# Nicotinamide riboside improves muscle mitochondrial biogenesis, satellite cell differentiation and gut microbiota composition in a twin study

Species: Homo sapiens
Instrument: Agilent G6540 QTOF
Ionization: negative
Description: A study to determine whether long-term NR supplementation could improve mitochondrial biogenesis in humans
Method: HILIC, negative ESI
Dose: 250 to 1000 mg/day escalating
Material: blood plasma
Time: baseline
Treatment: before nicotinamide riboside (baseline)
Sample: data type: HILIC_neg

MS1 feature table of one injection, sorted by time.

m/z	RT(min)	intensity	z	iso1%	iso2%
811.009	3.66	1.4e3	-	-	-
266.990	3.66	1.3e3	-	-	-
284.998	3.66	1.3e3	-	-	-
680.999	3.67	1.7e3	-	-	-
354.995	3.67	1.4e3	-	-	-
328.993	3.67	1.4e3	-	-	-
656.994	3.68	1.6e3	-	-	-
488.989	3.68	1.5e3	-	-	-
969.005	3.68	1.2e3	-	-	-
362.991	3.69	1.8e3	-	-	-
288.995	3.69	1.7e3	-	-	-
558.993	3.69	1.6e3	-	-	-
823.001	3.69	1.6e3	-	-	-
642.996	3.69	1.6e3	-	-	-
869.003	3.69	1.3e3	-	-	-
290.987	3.69	1.2e3	-	-	-
291.006	3.69	1.2e3	-	-	-
286.982	3.70	1.5e3	-	-	-
392.993	3.70	1.5e3	-	-	-
398.996	3.70	1.4e3	-	-	-
835.002	3.70	1.3e3	-	-	-
310.989	3.70	1.2e3	-	-	-
766.999	3.71	1.6e3	-	-	-
474.992	3.72	1.8e3	-	-	-
706.998	3.72	1.6e3	-	-	-
624.996	3.72	1.6e3	-	-	-
684.997	3.73	1.7e3	-	-	-
606.997	3.73	1.7e3	-	-	-
710.999	3.73	1.6e3	-	-	-
811.001	3.73	1.6e3	-	-	-
608.996	3.73	1.6e3	-	-	-
398.992	3.73	1.5e3	-	-	-
786.999	3.73	1.5e3	-	-	-
773.000	3.73	1.4e3	-	-	-
918.998	3.73	1.1e3	-	-	-
478.994	3.74	1.7e3	-	-	-
704.998	3.74	1.5e3	-	-	-
298.993	3.74	1.4e3	-	-	-
894.999	3.74	1.1e3	-	-	-
180.988	3.76	1.4e3	-	-	-
620.997	3.76	1.4e3	-	-	-
310.994	3.76	1.2e3	-	-	-
690.997	3.77	1.6e3	-	-	-
896.998	3.77	1.1e3	-	-	-
640.995	3.78	1.6e3	-	-	-
1005.007	3.78	1.2e3	-	-	-
849.002	3.78	1.2e3	-	-	-
402.992	3.79	1.7e3	-	-	-
330.984	3.79	1.5e3	-	-	-
716.995	3.79	1.4e3	-	-	-
763.005	3.79	1.3e3	-	-	-
574.991	3.79	1.3e3	-	-	-
282.999	3.80	1.2e3	-	-	-
259.000	3.81	1.8e3	-	-	-
304.995	3.81	1.4e3	-	-	-
370.994	3.82	1.8e3	-	-	-
733.000	3.82	1.8e3	-	-	-
759.001	3.82	1.5e3	-	-	-
362.986	3.82	1.5e3	-	-	-
692.998	3.82	1.5e3	-	-	-
380.996	3.82	1.4e3	-	-	-
951.003	3.82	1.3e3	-	-	-
282.994	3.82	1.1e3	-	-	-
1073.012	3.82	1.1e3	-	-	-
743.000	3.83	1.7e3	-	-	-
851.002	3.83	1.6e3	-	-	-
855.000	3.83	1.2e3	-	-	-
1021.005	3.83	1.2e3	-	-	-
426.995	3.84	1.5e3	-	-	-
284.994	3.84	1.4e3	-	-	-
378.993	3.84	1.4e3	-	-	-
939.003	3.84	1.2e3	-	-	-
558.988	3.85	1.8e3	-	-	-
669.001	3.85	1.6e3	-	-	-
574.995	3.85	1.4e3	-	-	-
923.002	3.85	1.2e3	-	-	-
592.995	3.86	1.7e3	-	-	-
919.005	3.86	1.4e3	-	-	-
247.000	3.86	1.3e3	-	-	-
180.989	3.86	1.3e3	-	-	-
738.995	3.86	1.3e3	-	-	-
246.982	3.86	1.2e3	-	-	-
935.004	3.86	1.2e3	-	-	-
905.005	3.86	1.1e3	-	-	-
520.995	3.87	1.7e3	-	-	-
364.991	3.87	1.6e3	-	-	-
727.000	3.87	1.6e3	-	-	-
252.991	3.88	1.4e3	-	-	-
794.999	3.88	1.2e3	-	-	-
206.989	3.88	1.1e3	-	-	-
430.992	3.89	1.7e3	-	-	-
576.995	3.89	1.7e3	-	-	-
719.000	3.89	1.7e3	-	-	-
891.003	3.89	1.5e3	-	-	-
176.999	3.89	1.5e3	-	-	-
863.001	3.89	1.5e3	-	-	-
512.994	3.90	1.4e3	-	-	-
841.000	3.90	1.3e3	-	-	-
909.004	3.90	1.3e3	-	-	-
949.005	3.90	1.1e3	-	-	-
328.987	3.90	1.0e3	-	-	-
791.001	3.91	1.5e3	-	-	-
963.003	3.91	1.2e3	-	-	-
224.996	3.91	1.1e3	-	-	-
632.997	3.92	1.7e3	-	-	-
815.001	3.92	1.4e3	-	-	-
873.004	3.92	1.3e3	-	-	-
991.004	3.92	1.1e3	-	-	-
236.980	3.93	1.4e3	-	-	-
899.003	3.93	1.4e3	-	-	-
827.002	3.93	1.3e3	-	-	-
764.994	3.93	1.2e3	-	-	-
234.986	3.93	1.1e3	-	-	-
340.993	3.94	1.8e3	-	-	-
751.005	3.94	1.5e3	-	-	-
242.989	3.94	1.5e3	-	-	-
956.999	3.94	1.1e3	-	-	-
983.002	3.94	1.1e3	-	-	-
578.994	3.95	1.7e3	-	-	-
789.001	3.95	1.3e3	-	-	-
815.008	3.95	1.2e3	-	-	-
272.998	3.96	1.7e3	-	-	-
696.999	3.96	1.7e3	-	-	-
499.000	3.96	1.6e3	-	-	-
312.992	3.96	1.6e3	-	-	-
927.004	3.96	1.2e3	-	-	-
901.003	3.96	1.2e3	-	-	-
180.974	3.96	1.2e3	-	-	-
474.992	3.97	1.8e3	-	-	-
600.991	3.97	1.6e3	-	-	-
688.995	3.97	1.2e3	-	-	-
937.006	3.97	1.2e3	-	-	-
758.994	3.97	1.1e3	-	-	-
644.990	3.98	1.4e3	-	-	-
694.989	3.98	1.4e3	-	-	-
1033.005	3.98	1.3e3	-	-	-
286.994	3.98	1.3e3	-	-	-
948.996	3.98	1.1e3	-	-	-
209.004	3.98	1.1e3	-	-	-
226.993	3.99	1.7e3	-	-	-
560.994	3.99	1.7e3	-	-	-
304.990	3.99	1.6e3	-	-	-
526.990	3.99	1.5e3	-	-	-
761.000	3.99	1.4e3	-	-	-
398.996	3.99	1.4e3	-	-	-
862.995	3.99	1.2e3	-	-	-
837.006	3.99	1.2e3	-	-	-
716.999	4.00	1.7e3	-	-	-
757.000	4.00	1.5e3	-	-	-
236.981	4.00	1.4e3	-	-	-
1075.008	4.00	1.1e3	-	-	-
446.993	4.01	1.8e3	-	-	-
881.001	4.01	1.4e3	-	-	-
954.999	4.01	1.1e3	-	-	-
538.994	4.02	1.8e3	-	-	-
366.985	4.02	1.5e3	-	-	-
734.999	4.02	1.5e3	-	-	-
222.998	4.02	1.2e3	-	-	-
931.004	4.02	1.2e3	-	-	-
953.006	4.02	1.2e3	-	-	-
849.005	4.02	1.1e3	-	-	-
971.004	4.02	1.1e3	-	-	-
1015.004	4.02	1.1e3	-	-	-
558.993	4.03	1.7e3	-	-	-
274.987	4.03	1.5e3	-	-	-
823.000	4.03	1.4e3	-	-	-
748.999	4.03	1.4e3	-	-	-
947.005	4.03	1.2e3	-	-	-
248.996	4.03	1.1e3	-	-	-
258.996	4.04	1.7e3	-	-	-
298.995	4.04	1.3e3	-	-	-
689.005	4.04	1.3e3	-	-	-
989.005	4.04	1.1e3	-	-	-
486.992	4.05	1.8e3	-	-	-
698.998	4.05	1.8e3	-	-	-
366.995	4.05	1.7e3	-	-	-
638.996	4.05	1.7e3	-	-	-
280.987	4.05	1.7e3	-	-	-
320.993	4.05	1.6e3	-	-	-
702.998	4.05	1.6e3	-	-	-
817.001	4.05	1.4e3	-	-	-
590.998	4.05	1.4e3	-	-	-
785.006	4.05	1.4e3	-	-	-
897.006	4.05	1.2e3	-	-	-
668.999	4.06	1.7e3	-	-	-
646.997	4.06	1.7e3	-	-	-
753.000	4.06	1.5e3	-	-	-
290.991	4.06	1.5e3	-	-	-
278.990	4.06	1.4e3	-	-	-
847.006	4.06	1.4e3	-	-	-
739.000	4.06	1.3e3	-	-	-
889.003	4.06	1.3e3	-	-	-
913.002	4.06	1.2e3	-	-	-
246.993	4.06	1.2e3	-	-	-
676.997	4.07	1.7e3	-	-	-
650.997	4.07	1.5e3	-	-	-
640.994	4.07	1.5e3	-	-	-
578.998	4.08	1.7e3	-	-	-
782.992	4.08	1.6e3	-	-	-
771.000	4.08	1.5e3	-	-	-
